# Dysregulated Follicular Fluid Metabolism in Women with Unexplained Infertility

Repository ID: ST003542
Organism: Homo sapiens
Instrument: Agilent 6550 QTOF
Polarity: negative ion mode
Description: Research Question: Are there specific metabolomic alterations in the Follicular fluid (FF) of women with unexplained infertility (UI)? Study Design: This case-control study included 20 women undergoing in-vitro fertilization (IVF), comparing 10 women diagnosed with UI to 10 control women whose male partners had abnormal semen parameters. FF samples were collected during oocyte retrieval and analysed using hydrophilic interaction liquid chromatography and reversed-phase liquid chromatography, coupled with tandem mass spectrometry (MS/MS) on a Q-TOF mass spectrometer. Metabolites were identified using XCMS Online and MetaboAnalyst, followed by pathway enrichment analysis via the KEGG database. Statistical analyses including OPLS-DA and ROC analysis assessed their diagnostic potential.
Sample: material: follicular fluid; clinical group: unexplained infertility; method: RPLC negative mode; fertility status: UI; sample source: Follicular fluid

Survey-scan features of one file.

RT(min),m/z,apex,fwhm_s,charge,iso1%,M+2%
0.20,272.9033,3.4e2,13,-,-,-
0.22,297.8201,4.0e2,12,-,-,-
0.22,268.9883,3.1e2,11,-,-,-
0.24,136.8613,6.8e2,7,-,-,-
0.24,192.9853,6.1e2,16,-,-,-
0.25,134.9165,9.0e2,21,-,-,-
0.25,154.9582,6.9e2,24,-,-,-
0.25,217.8469,5.7e2,23,-,-,-
0.27,212.8941,5.8e2,31,-,-,-
0.32,200.9164,3.4e2,10,-,-,-
0.32,140.9936,3.3e2,12,-,-,-
0.32,127.8692,3.2e2,11,-,-,-
0.32,284.9957,2.9e2,13,-,-,-
0.33,180.9856,4.8e2,12,-,-,-
0.35,154.9470,7.8e2,19,-,-,-
0.35,260.7860,4.5e2,28,-,-,-
0.37,218.9293,5.6e2,27,-,-,-
0.37,202.8293,4.9e2,19,-,-,-
0.37,256.7667,4.8e2,32,-,-,-
0.37,115.9197,3.7e2,14,-,-,-
0.37,144.9450,3.2e2,14,-,-,-
0.38,310.9126,4.3e2,47,-,-,-
0.38,258.7634,4.1e2,23,-,-,-
0.38,247.0007,4.1e2,6,-,-,-
0.40,173.8421,6.4e2,7,-,-,-
0.40,163.0001,3.8e2,26,-,-,-
0.42,192.9887,5.9e2,23,-,-,-
0.42,126.9030,3.3e2,13,-,-,-
0.43,192.8842,7.0e2,22,-,-,-
0.43,230.9859,5.9e2,25,-,-,-
0.43,180.9889,5.2e2,19,-,-,-
0.43,190.8899,4.8e2,41,-,-,-
0.45,232.9245,1.2e3,23,-,-,-
0.45,204.9888,7.2e2,14,-,-,-
0.45,220.9825,4.6e2,16,-,-,-
0.47,268.8010,3.9e2,8,-,-,-
0.47,154.9926,3.4e2,21,-,-,-
0.50,310.8800,5.6e2,48,-,-,-
0.50,218.9868,4.8e2,23,-,-,-
0.50,214.9243,4.0e2,10,-,-,-
0.50,228.9898,4.0e2,45,-,-,-
0.50,133.8852,2.9e2,9,-,-,-
0.52,266.9853,5.5e2,11,-,-,-
0.54,130.9910,6.1e2,11,-,-,-
0.54,276.9906,3.9e2,8,-,-,-
0.55,253.8250,4.4e2,30,-,-,-
0.55,171.0190,4.4e2,13,-,-,-
0.55,204.8245,4.3e2,17,-,-,-
0.55,175.8351,3.9e2,12,-,-,-
0.57,158.9497,4.1e2,8,-,-,-
0.57,332.9207,4.1e2,7,-,-,-
0.59,330.9823,5.3e2,11,-,-,-
0.59,282.9806,4.1e2,22,-,-,-
0.59,252.9915,4.1e2,11,-,-,-
0.60,208.9037,1.1e3,37,-,-,-
0.60,258.8175,7.1e2,33,-,-,-
0.60,261.8129,4.7e2,31,-,-,-
0.60,254.9838,4.4e2,11,-,-,-
0.60,146.9865,2.9e2,9,-,-,-
0.62,220.8414,5.5e2,10,-,-,-
0.62,182.9552,5.2e2,16,-,-,-
0.62,168.9915,3.9e2,19,-,-,-
0.62,272.9043,3.9e2,32,-,-,-
0.64,194.9295,4.6e2,8,-,-,-
0.64,266.7923,3.2e2,8,-,-,-
0.69,216.9888,4.5e2,24,-,-,-
0.69,170.9452,3.7e2,6,-,-,-
0.69,180.8596,3.4e2,7,-,-,-
0.69,220.9257,3.3e2,6,-,-,-
0.69,194.8835,3.3e2,8,-,-,-
0.69,128.0338,3.0e2,15,-,-,-
0.71,256.8196,3.7e2,15,-,-,-
0.72,218.9304,5.0e2,18,-,-,-
0.72,115.9189,4.2e2,28,-,-,-
0.74,266.7968,3.5e2,9,-,-,-
0.76,180.9866,5.7e2,5,-,-,-
0.76,264.9889,4.0e2,18,-,-,-
0.76,316.8760,3.8e2,6,-,-,-
0.76,282.9785,2.8e2,8,-,-,-
0.77,308.9982,3.8e2,19,-,-,-
0.77,133.8863,3.1e2,12,-,-,-
0.81,332.9165,5.3e2,19,-,-,-
0.81,222.8425,5.1e2,22,-,-,-
0.81,313.8779,3.7e2,8,-,-,-
0.81,298.9909,2.9e2,6,-,-,-
0.82,230.9876,6.5e2,16,-,-,-
0.82,218.9273,5.5e2,8,-,-,-
0.82,118.0285,5.5e2,37,-,-,-
0.82,194.9273,5.3e2,19,-,-,-
0.82,258.9206,4.3e2,14,-,-,-
0.82,252.9421,3.7e2,11,-,-,-
0.82,370.9913,2.4e2,5,-,-,-
0.88,266.9842,4.4e2,17,-,-,-
0.89,154.9478,1.0e3,22,-,-,-
0.89,125.8723,3.1e2,17,-,-,-
0.91,220.9266,4.5e2,13,-,-,-
0.93,130.9927,3.6e2,13,-,-,-
0.93,311.8809,3.4e2,5,-,-,-
0.94,234.9290,9.8e2,16,-,-,-
0.94,254.9842,6.0e2,17,-,-,-
0.94,224.9941,3.3e2,6,-,-,-
0.96,407.9003,7.0e2,17,-,-,-
0.96,210.9285,6.7e2,28,-,-,-
0.96,244.9838,3.3e2,7,-,-,-
0.98,192.9883,6.3e2,13,-,-,-
0.98,331.9192,6.2e2,44,-,-,-
0.98,168.9886,3.0e2,9,-,-,-
1.03,110.9072,7.2e2,53,-,-,-
1.07,140.9164,2.7e3,14,-,-,-
1.07,138.9195,2.7e3,16,-,-,-
1.07,158.8911,1.2e3,13,-,-,-
1.07,256.7670,1.1e3,10,-,-,-
1.07,143.8861,7.8e2,54,-,-,-
1.07,204.8235,5.6e2,11,-,-,-
1.09,163.8379,2.7e3,16,-,-,-
1.09,260.7850,2.6e3,20,-,-,-
1.09,264.7792,2.6e3,18,-,-,-
1.09,320.7396,2.2e3,15,-,-,-
1.09,322.7371,1.6e3,15,-,-,-
1.09,438.6560,1.4e3,13,-,-,-
1.09,318.7427,1.1e3,13,-,-,-
1.09,124.0064,7.8e2,14,-,-,-
1.09,122.8929,7.0e2,85,-,-,-
1.09,179.8407,6.5e2,35,-,-,-
1.09,133.0127,6.0e2,15,-,-,-
1.13,678.5031,2.7e3,13,-,-,-
1.13,622.5419,2.6e3,12,-,-,-
1.13,736.4617,2.6e3,12,-,-,-
1.13,566.5814,2.4e3,12,-,-,-
1.13,164.9259,1.2e3,16,-,-,-
1.21,382.7169,2.5e3,12,-,-,-
1.21,204.9884,1.8e3,15,-,-,-
1.21,172.9915,1.8e3,10,-,-,-
1.21,242.9856,1.5e3,18,-,-,-
1.21,274.7905,1.5e3,13,-,-,-
1.21,508.6257,1.3e3,12,-,-,-
1.21,214.8355,1.2e3,13,-,-,-
1.21,292.9847,1.2e3,18,-,-,-
1.21,220.9829,9.1e2,21,-,-,-
1.21,218.9854,7.2e2,32,-,-,-
1.21,194.9842,6.5e2,16,-,-,-
1.25,286.7705,2.6e3,6,-,-,-
1.25,344.7291,1.5e3,7,-,-,-
1.25,390.7089,1.3e3,13,-,-,-
1.28,131.0798,2.3e3,9,-,-,-
1.28,157.8626,7.9e2,23,-,-,-
1.28,353.0016,6.3e2,10,-,-,-
1.28,108.9007,4.1e2,12,-,-,-
1.30,110.9018,7.9e2,8,-,-,-
1.30,280.9847,6.2e2,50,-,-,-
1.32,173.8405,6.5e2,119,-,-,-
1.32,177.8416,4.7e2,12,-,-,-
1.32,252.9912,4.5e2,22,-,-,-
1.33,121.0288,6.3e2,13,-,-,-
1.33,234.9322,5.4e2,10,-,-,-
1.35,130.0850,9.4e2,14,-,-,-
1.35,266.9863,7.9e2,29,-,-,-
1.35,454.0803,4.7e2,7,-,-,-
1.35,241.9847,4.2e2,16,-,-,-
1.37,203.0810,6.2e2,10,-,-,-
1.37,112.0504,4.5e2,8,-,-,-
1.37,364.0975,4.2e2,8,-,-,-
1.37,314.9816,4.2e2,10,-,-,-
1.37,127.8687,4.1e2,8,-,-,-
1.37,358.9939,4.0e2,13,-,-,-
1.37,373.0049,3.5e2,11,-,-,-
1.37,130.0594,3.2e2,7,-,-,-
1.38,134.9162,8.2e2,21,-,-,-
1.38,318.9972,6.0e2,8,-,-,-
1.38,228.9896,4.8e2,4,-,-,-
1.38,244.9856,4.8e2,6,-,-,-
1.38,118.0281,4.5e2,25,-,-,-
1.38,364.9834,4.0e2,14,-,-,-
1.40,396.1213,8.1e2,13,-,-,-
1.40,127.0750,4.9e2,21,-,-,-
1.40,112.9028,4.1e2,16,-,-,-
1.40,314.8805,4.0e2,13,-,-,-
1.40,112.9851,3.8e2,6,-,-,-
1.40,330.9806,3.7e2,8,-,-,-
1.42,223.9546,7.1e2,9,-,-,-
1.42,239.9867,6.4e2,14,-,-,-
1.42,258.9999,5.7e2,6,-,-,-
1.42,275.9687,4.8e2,8,-,-,-
1.42,128.9942,4.6e2,8,-,-,-
1.42,210.9330,3.4e2,7,-,-,-
1.45,171.0649,9.0e2,17,-,-,-
1.45,207.9783,6.9e2,7,-,-,-
1.45,170.9866,6.7e2,32,-,-,-
1.45,209.9726,6.3e2,8,-,-,-
1.45,146.9860,5.6e2,19,-,-,-
1.45,270.9104,5.1e2,13,-,-,-
1.45,196.9836,4.7e2,11,-,-,-
1.45,199.0007,4.0e2,14,-,-,-
1.45,229.0234,3.7e2,10,-,-,-
1.47,134.8652,1.7e3,86,-,-,-
1.47,137.0245,1.0e3,9,-,-,-
1.47,232.9261,9.1e2,14,-,-,-
1.47,130.9918,5.1e2,24,-,-,-
1.47,244.9825,4.4e2,14,-,-,-
1.47,142.9910,4.1e2,11,-,-,-
1.47,284.9927,3.4e2,10,-,-,-
1.49,273.9714,7.9e2,13,-,-,-
1.49,180.9858,4.8e2,27,-,-,-
1.50,164.0695,1.7e3,11,-,-,-
1.50,156.9533,1.2e3,28,-,-,-
1.50,232.9232,8.8e2,16,-,-,-
1.50,302.9915,5.0e2,7,-,-,-
1.50,220.9261,4.5e2,17,-,-,-
1.50,282.9977,3.2e2,11,-,-,-
1.52,175.8382,6.8e2,110,-,-,-
1.52,180.9892,6.6e2,65,-,-,-
1.52,228.9897,5.4e2,11,-,-,-
1.52,258.9943,5.4e2,6,-,-,-
1.52,240.9883,4.0e2,7,-,-,-
1.52,212.8947,3.8e2,10,-,-,-
1.54,204.9885,6.0e2,97,-,-,-
1.54,216.9909,5.2e2,13,-,-,-
1.54,154.9920,4.0e2,35,-,-,-
1.54,177.8367,3.2e2,9,-,-,-
1.55,222.8398,4.8e2,8,-,-,-
1.55,257.9946,3.9e2,4,-,-,-
1.55,182.9875,3.5e2,17,-,-,-
1.57,245.0478,1.0e3,19,-,-,-
1.57,178.0492,7.3e2,22,-,-,-
1.57,186.8725,4.2e2,45,-,-,-
1.57,331.9205,4.2e2,27,-,-,-
1.57,190.8898,3.8e2,6,-,-,-
1.57,253.8249,3.7e2,10,-,-,-
1.59,132.8676,1.8e3,55,-,-,-
1.59,163.0001,6.4e2,24,-,-,-
1.59,210.9314,4.2e2,8,-,-,-
1.59,300.9955,3.7e2,10,-,-,-
1.59,270.9799,3.3e2,9,-,-,-
1.60,268.9852,6.2e2,11,-,-,-
1.60,256.9831,3.7e2,10,-,-,-
1.60,407.9018,3.0e2,9,-,-,-
1.64,251.0584,6.0e2,11,-,-,-
1.64,278.9861,3.7e2,10,-,-,-
1.64,316.8743,2.7e2,8,-,-,-
1.65,208.9026,1.0e3,59,-,-,-
1.65,187.0963,7.2e2,18,-,-,-
1.65,228.8420,5.3e2,17,-,-,-
1.65,196.9863,3.8e2,8,-,-,-
1.65,331.9168,3.1e2,9,-,-,-
1.67,230.9872,7.7e2,22,-,-,-
1.67,179.8413,3.7e2,14,-,-,-
1.67,202.8259,3.1e2,13,-,-,-
1.69,216.9881,4.8e2,10,-,-,-
1.70,145.0854,8.7e2,14,-,-,-
1.70,191.0180,5.6e2,27,-,-,-
1.70,190.9924,4.3e2,10,-,-,-
1.70,146.9872,3.3e2,7,-,-,-
1.70,256.8161,2.6e2,6,-,-,-
1.72,146.0798,1.1e3,9,-,-,-
1.72,167.0203,6.5e2,12,-,-,-
1.72,234.9286,5.8e2,9,-,-,-
1.72,168.9482,5.4e2,76,-,-,-
1.72,217.8451,4.3e2,12,-,-,-
1.72,200.9204,4.0e2,43,-,-,-
1.72,170.9417,3.7e2,16,-,-,-
1.72,268.9123,3.6e2,21,-,-,-
1.72,234.8568,3.6e2,11,-,-,-
1.72,214.9942,3.3e2,5,-,-,-
1.74,128.0345,5.3e2,12,-,-,-
1.74,135.8930,3.7e2,11,-,-,-
1.74,332.9183,3.6e2,10,-,-,-
1.74,230.8405,3.0e2,7,-,-,-
1.75,176.8971,6.5e2,20,-,-,-
1.75,154.9526,5.2e2,7,-,-,-
1.75,248.9838,4.8e2,8,-,-,-
1.75,230.9894,4.3e2,12,-,-,-
1.79,170.8823,1.1e3,43,-,-,-
1.79,110.9071,7.1e2,51,-,-,-
1.82,229.0527,7.4e2,10,-,-,-
1.82,160.9147,5.7e2,9,-,-,-
1.84,154.9580,7.7e2,13,-,-,-
1.84,112.9046,4.8e2,8,-,-,-
1.84,254.9849,4.2e2,12,-,-,-
1.84,262.9950,3.8e2,10,-,-,-
1.84,245.0008,3.3e2,6,-,-,-
1.86,156.9539,1.5e3,144,-,-,-
1.86,125.8724,4.2e2,30,-,-,-
1.87,182.9550,3.7e2,16,-,-,-
1.89,408.8998,3.7e2,20,-,-,-
1.91,217.8495,7.1e2,29,-,-,-
1.91,243.0325,5.8e2,21,-,-,-
1.91,228.9897,4.2e2,8,-,-,-
1.92,210.8993,7.4e2,54,-,-,-
1.92,330.9802,3.4e2,12,-,-,-
1.92,204.8229,3.4e2,8,-,-,-
1.94,270.9078,7.9e2,109,-,-,-
1.94,213.0175,7.2e2,12,-,-,-
1.94,164.9267,4.3e2,12,-,-,-
1.94,297.8202,4.2e2,17,-,-,-
1.94,244.9829,3.6e2,13,-,-,-
1.96,132.9201,1.1e3,95,-,-,-
1.96,232.9254,9.7e2,20,-,-,-
1.96,228.8415,5.4e2,10,-,-,-
1.96,218.9885,5.1e2,29,-,-,-
1.96,266.9868,4.3e2,19,-,-,-
1.96,165.8332,3.7e2,8,-,-,-
1.96,326.9958,3.5e2,5,-,-,-
1.97,170.9893,7.1e2,18,-,-,-
1.97,135.8942,4.2e2,20,-,-,-
1.97,316.8758,3.5e2,24,-,-,-
2.01,259.8144,2.4e3,241,-,-,-
2.01,184.8750,1.1e3,57,-,-,-
2.01,312.8782,8.6e2,10,-,-,-
2.01,242.9879,6.1e2,34,-,-,-
2.01,166.9931,3.5e2,13,-,-,-
2.01,202.8020,3.3e2,30,-,-,-
2.03,213.0203,1.0e3,41,-,-,-
2.03,136.8620,8.3e2,39,-,-,-
2.03,253.8259,5.2e2,23,-,-,-
2.04,258.8187,5.5e2,62,-,-,-
2.04,280.9821,5.4e2,15,-,-,-
2.04,264.9875,4.9e2,17,-,-,-
2.06,292.0708,1.8e3,10,-,-,-
2.06,294.0681,6.6e2,8,-,-,-
2.06,310.8805,6.2e2,37,-,-,-
2.06,407.9001,5.7e2,64,-,-,-
2.06,261.8115,4.5e2,25,-,-,-
2.08,234.9303,8.7e2,80,-,-,-
2.08,192.8845,6.9e2,52,-,-,-
2.08,222.8411,6.1e2,27,-,-,-
2.08,126.9032,4.2e2,14,-,-,-
2.08,310.9124,4.0e2,24,-,-,-
2.08,313.8793,2.6e2,8,-,-,-
2.09,229.0525,1.3e3,18,-,-,-
2.09,172.9566,7.6e2,92,-,-,-
2.09,268.9122,5.0e2,13,-,-,-
2.09,231.0054,3.6e2,13,-,-,-
2.13,218.9301,5.7e2,19,-,-,-
2.13,314.9850,4.3e2,14,-,-,-
2.13,311.8826,3.5e2,18,-,-,-
2.15,192.9282,7.1e2,8,-,-,-
2.15,112.9043,4.3e2,18,-,-,-
2.15,209.9331,4.0e2,11,-,-,-
2.15,332.9148,3.6e2,24,-,-,-
2.16,254.9867,5.9e2,12,-,-,-
2.20,154.9588,5.0e2,20,-,-,-
2.22,198.9533,5.6e2,20,-,-,-
2.22,194.9279,4.6e2,48,-,-,-
2.23,256.7696,4.0e2,6,-,-,-
2.23,373.0036,3.5e2,7,-,-,-
2.23,252.9921,3.4e2,16,-,-,-
2.25,218.9877,4.7e2,10,-,-,-
2.25,348.8808,3.5e2,9,-,-,-
2.28,232.9235,1.0e3,15,-,-,-
2.28,133.8866,2.5e2,12,-,-,-
2.30,191.0182,3.4e2,8,-,-,-
2.32,220.9261,7.3e2,5,-,-,-
2.32,256.8218,5.8e2,37,-,-,-
2.33,132.8818,2.0e3,18,-,-,-
2.33,256.7660,4.5e2,18,-,-,-
2.35,192.8846,6.8e2,19,-,-,-
2.35,202.8051,4.8e2,8,-,-,-
2.35,162.9987,4.2e2,17,-,-,-
2.39,160.9137,5.0e2,38,-,-,-
2.39,260.7856,4.9e2,11,-,-,-
2.40,266.7962,4.3e2,9,-,-,-
2.42,177.8413,4.9e2,9,-,-,-
2.42,186.8726,3.4e2,9,-,-,-
2.42,157.9056,3.2e2,16,-,-,-
2.45,143.8853,6.8e2,15,-,-,-
2.45,194.9278,3.8e2,12,-,-,-
2.47,230.9855,6.4e2,16,-,-,-
2.47,220.9257,3.8e2,9,-,-,-
2.50,132.8683,1.2e3,10,-,-,-
2.50,232.9200,8.2e2,6,-,-,-
2.50,214.9241,2.9e2,17,-,-,-
2.54,230.9031,5.5e2,19,-,-,-
2.57,191.0183,3.7e2,8,-,-,-
2.57,244.9833,3.5e2,37,-,-,-
2.57,334.9952,3.1e2,8,-,-,-
2.57,148.8900,2.8e2,7,-,-,-
2.59,210.8979,7.1e2,44,-,-,-
2.59,260.7866,4.9e2,9,-,-,-
2.59,200.9203,4.9e2,20,-,-,-
2.59,310.9085,3.1e2,12,-,-,-
2.59,278.9883,3.0e2,10,-,-,-
2.61,164.9264,5.1e2,68,-,-,-
2.61,264.9913,3.8e2,12,-,-,-
2.64,136.8636,4.4e2,9,-,-,-
2.64,216.9215,4.0e2,8,-,-,-
2.64,212.8949,3.3e2,7,-,-,-
2.66,130.9919,4.2e2,21,-,-,-
2.66,274.9944,2.9e2,10,-,-,-
2.67,198.9524,5.8e2,19,-,-,-
2.67,134.9169,5.4e2,11,-,-,-
2.67,248.9955,5.2e2,9,-,-,-
2.67,163.0009,4.7e2,9,-,-,-
2.67,220.9265,3.5e2,12,-,-,-
2.69,179.8417,5.7e2,33,-,-,-
2.69,220.9838,5.3e2,25,-,-,-
2.69,332.9178,4.8e2,7,-,-,-
2.69,313.8779,3.4e2,8,-,-,-
2.71,311.8820,3.6e2,18,-,-,-
2.71,117.9274,3.3e2,9,-,-,-
2.72,256.8224,5.5e2,23,-,-,-
